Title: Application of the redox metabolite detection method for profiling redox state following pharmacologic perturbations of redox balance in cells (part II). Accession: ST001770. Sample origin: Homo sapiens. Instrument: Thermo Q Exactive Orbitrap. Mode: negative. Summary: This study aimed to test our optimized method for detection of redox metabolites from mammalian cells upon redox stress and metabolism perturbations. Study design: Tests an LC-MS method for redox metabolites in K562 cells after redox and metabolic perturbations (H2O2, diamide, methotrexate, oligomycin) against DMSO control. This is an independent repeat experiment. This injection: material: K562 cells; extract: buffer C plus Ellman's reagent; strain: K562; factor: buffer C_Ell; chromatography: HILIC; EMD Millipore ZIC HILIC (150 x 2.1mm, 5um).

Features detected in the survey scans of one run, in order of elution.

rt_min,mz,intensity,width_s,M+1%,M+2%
10.61,308.005,1.4e5,11,-,-
10.61,261.028,1.4e5,17,-,-
10.61,573.968,1.4e5,9,-,-
10.61,448.912,1.2e5,8,-,-
10.61,608.838,1.1e5,12,-,-
10.61,728.798,1.0e5,13,-,-
10.61,219.063,9.4e4,13,-,-
10.61,632.785,8.7e4,15,-,-
10.61,136.962,8.6e4,13,-,-
10.61,154.981,8.4e4,11,-,-
10.61,245.007,8.1e4,12,-,-
10.61,435.033,8.0e4,17,-,-
10.61,496.863,6.8e4,15,-,-
10.61,578.961,6.6e4,10,-,-
10.61,236.037,6.0e4,7,-,-
10.61,397.891,5.6e4,15,-,-
10.65,174.947,3.2e5,26,-,-
10.65,118.952,2.2e5,22,-,-
10.65,280.036,2.0e5,14,-,-
10.65,308.058,1.4e5,19,-,-
10.65,152.927,1.2e5,17,-,-
10.65,473.081,9.0e4,14,33,-
10.65,378.014,7.6e4,17,-,-
10.65,137.987,7.4e4,11,-,-
10.67,478.922,1.1e5,11,-,-
10.67,241.012,5.9e4,13,-,-
10.69,390.901,7.8e5,15,-,-
10.69,98.974,3.8e5,19,-,-
10.69,488.878,2.6e5,11,-,-
10.69,194.955,1.9e5,11,-,-
10.69,428.847,1.2e5,18,-,-
10.69,481.986,1.1e5,17,-,-
10.69,276.980,1.1e5,10,-,-
10.69,586.856,8.7e4,9,-,-
10.69,135.045,7.9e4,9,-,-
10.69,136.950,7.8e4,17,-,-
10.69,550.995,7.2e4,6,-,-
10.69,502.952,6.8e4,14,-,-
10.69,326.005,6.4e4,17,-,-
10.69,386.017,6.3e4,11,-,-
10.72,319.037,5.9e5,12,6,9
10.72,96.966,3.6e5,9,-,-
10.72,198.918,3.3e5,22,-,-
10.72,510.861,2.8e5,15,-,-
10.72,152.989,2.7e5,15,-,-
10.72,199.170,2.6e5,186,-,-
10.72,194.956,2.3e5,9,-,-
10.72,294.928,2.0e5,17,-,-
10.72,246.073,1.6e5,18,-,-
10.72,252.973,9.2e4,14,-,-
10.72,348.027,9.0e4,14,-,-
10.72,330.880,8.8e4,15,-,-
10.72,239.060,8.5e4,29,-,-
10.72,595.950,7.3e4,19,-,-
10.72,556.789,7.1e4,13,-,-
10.72,570.912,6.9e4,8,-,-
10.72,359.004,6.4e4,15,-,-
10.72,232.903,6.4e4,6,-,-
10.72,302.052,6.2e4,6,-,-
10.72,431.037,6.0e4,6,-,-
10.72,250.972,5.8e4,5,-,-
10.72,187.098,5.7e4,13,-,-
10.72,374.958,5.6e4,13,-,-
10.76,133.020,5.5e5,9,-,-
10.76,434.865,3.5e5,21,-,-
10.76,412.871,3.1e5,17,23,-
10.76,179.047,2.9e5,11,-,-
10.76,630.822,2.5e5,17,-,-
10.76,72.993,1.9e5,17,-,-
10.76,409.146,1.7e5,20,-,-
10.76,233.155,1.5e5,180,-,-
10.76,238.977,1.1e5,11,-,-
10.76,312.978,9.3e4,17,-,-
10.76,316.910,7.9e4,16,-,-
10.76,414.887,7.2e4,15,-,-
10.76,646.787,7.1e4,17,-,-
10.76,92.022,6.7e4,32,-,-
10.76,438.997,6.2e4,6,-,-
10.76,672.915,5.8e4,4,-,-
10.78,532.843,3.5e5,18,-,-
10.78,366.068,5.7e4,9,-,-
10.79,480.983,8.2e5,19,-,-
10.79,71.014,7.8e5,15,-,-
10.79,196.951,7.0e5,19,-,-
10.79,307.008,4.6e5,24,-,-
10.79,274.026,3.1e5,9,-,-
10.79,319.012,3.0e5,10,-,-
10.79,171.139,2.6e5,186,-,-
10.79,398.887,2.1e5,11,-,-
10.79,377.014,2.1e5,15,-,-
10.79,96.966,2.1e5,13,-,-
10.79,333.028,2.1e5,10,-,-
10.79,230.991,1.9e5,15,-,-
10.79,238.012,1.9e5,10,-,-
10.79,403.557,1.6e5,5,33,-
10.79,314.993,1.5e5,10,-,-
10.79,387.118,1.5e5,14,6,-
10.79,304.992,1.4e5,22,-,-
10.79,215.033,1.4e5,11,-,-
10.79,119.017,1.3e5,9,-,-
10.79,574.937,1.3e5,14,-,-
10.79,364.945,1.2e5,6,-,-
10.79,143.035,1.2e5,11,-,-
10.79,437.178,1.1e5,13,-,-
10.79,330.871,1.0e5,9,-,-
10.79,454.977,9.5e4,19,-,-
10.79,254.698,9.4e4,5,-,-
10.79,394.068,9.2e4,10,-,-
10.79,264.952,8.3e4,12,-,-
10.79,427.054,8.3e4,12,-,-
10.79,428.859,8.2e4,9,-,-
10.79,371.067,8.1e4,28,-,-
10.79,236.042,8.1e4,9,-,-
10.79,421.040,8.0e4,9,-,-
10.79,378.982,7.8e4,14,-,-
10.79,199.001,7.8e4,11,-,-
10.79,332.031,7.8e4,9,-,-
10.79,335.990,7.3e4,11,-,-
10.79,347.003,6.5e4,14,-,-
10.79,395.028,6.3e4,11,-,-
10.79,279.233,6.1e4,9,-,-
10.79,496.933,5.9e4,11,-,-
10.79,263.039,5.7e4,9,-,-
10.79,554.826,5.7e4,18,-,-
10.81,349.023,3.1e5,14,19,-
10.81,296.895,1.0e5,10,-,-
10.81,225.062,5.9e4,14,-,-
10.83,273.002,7.2e5,11,10,-
10.83,177.004,6.3e5,17,-,-
10.83,359.120,6.2e5,6,15,-
10.83,125.025,6.1e5,13,-,-
10.83,334.880,5.5e5,15,-,-
10.83,201.038,4.1e5,13,-,-
10.83,141.020,3.9e5,15,-,-
10.83,397.080,2.6e5,10,14,-
10.83,421.227,2.5e5,28,30,-
10.83,159.030,2.4e5,13,-,-
10.83,193.036,2.4e5,13,-,-
10.83,285.997,2.1e5,15,-,-
10.83,492.943,2.1e5,14,-,-
10.83,339.201,1.9e5,17,17,-
10.83,96.973,1.9e5,9,-,-
10.83,476.959,1.8e5,17,-,-
10.83,338.990,1.8e5,14,-,-
10.83,177.041,1.7e5,11,-,-
10.83,285.019,1.6e5,9,-,-
10.83,395.969,1.6e5,16,-,-
10.83,290.982,1.6e5,6,-,-
10.83,361.018,1.6e5,12,-,-
10.83,135.945,1.5e5,24,-,-
10.83,351.038,1.4e5,12,-,-
10.83,177.029,1.1e5,13,-,-
10.83,345.024,1.0e5,9,-,-
10.83,652.802,9.9e4,13,-,-
10.83,123.009,9.6e4,11,-,-
10.83,379.029,8.9e4,11,-,-
10.83,429.021,8.8e4,11,-,-
10.83,275.041,8.2e4,10,-,-
10.83,852.115,7.6e4,11,-,-
10.83,414.859,7.6e4,5,-,-
10.83,401.017,7.5e4,15,-,-
10.83,308.992,7.0e4,6,-,-
10.83,358.126,6.8e4,13,-,-
10.83,396.961,6.4e4,47,-,-
10.83,317.032,6.3e4,13,-,-
10.83,469.060,6.2e4,6,-,-
10.83,409.959,6.0e4,6,-,-
10.83,596.919,5.7e4,4,-,-
10.85,299.015,6.2e5,12,3,-
10.85,236.903,2.0e5,14,-,-
10.85,519.052,7.7e4,14,-,-
10.85,418.975,7.7e4,7,-,-
10.85,437.034,7.3e4,16,-,-
10.87,445.054,9.3e5,11,12,3
10.87,91.022,8.8e5,15,-,-
10.87,254.913,5.7e5,12,-,-
10.87,395.065,3.5e5,9,-,-
10.87,311.169,3.0e5,17,23,-
10.87,325.185,2.9e5,16,17,-
10.87,321.064,2.2e5,10,-,-
10.87,365.054,1.5e5,9,-,-
10.87,739.893,1.5e5,19,-,-
10.87,336.888,1.4e5,24,-,-
10.87,235.014,1.4e5,12,-,-
10.87,226.012,1.3e5,12,-,-
10.87,323.063,1.3e5,13,-,-
10.87,600.963,1.3e5,11,-,-
10.87,370.980,1.2e5,12,-,-
10.87,353.508,1.1e5,10,33,-
10.87,296.983,9.9e4,9,-,-
10.87,467.046,9.4e4,14,-,-
10.87,309.102,8.7e4,9,-,-
10.87,398.957,8.6e4,11,-,-
10.87,171.067,8.5e4,13,-,-
10.87,396.993,8.0e4,11,-,-
10.87,267.971,7.5e4,9,-,-
10.87,256.237,7.3e4,24,-,-
10.87,379.070,7.2e4,9,-,-
10.87,137.941,7.1e4,9,-,-
10.87,314.981,6.8e4,15,-,-
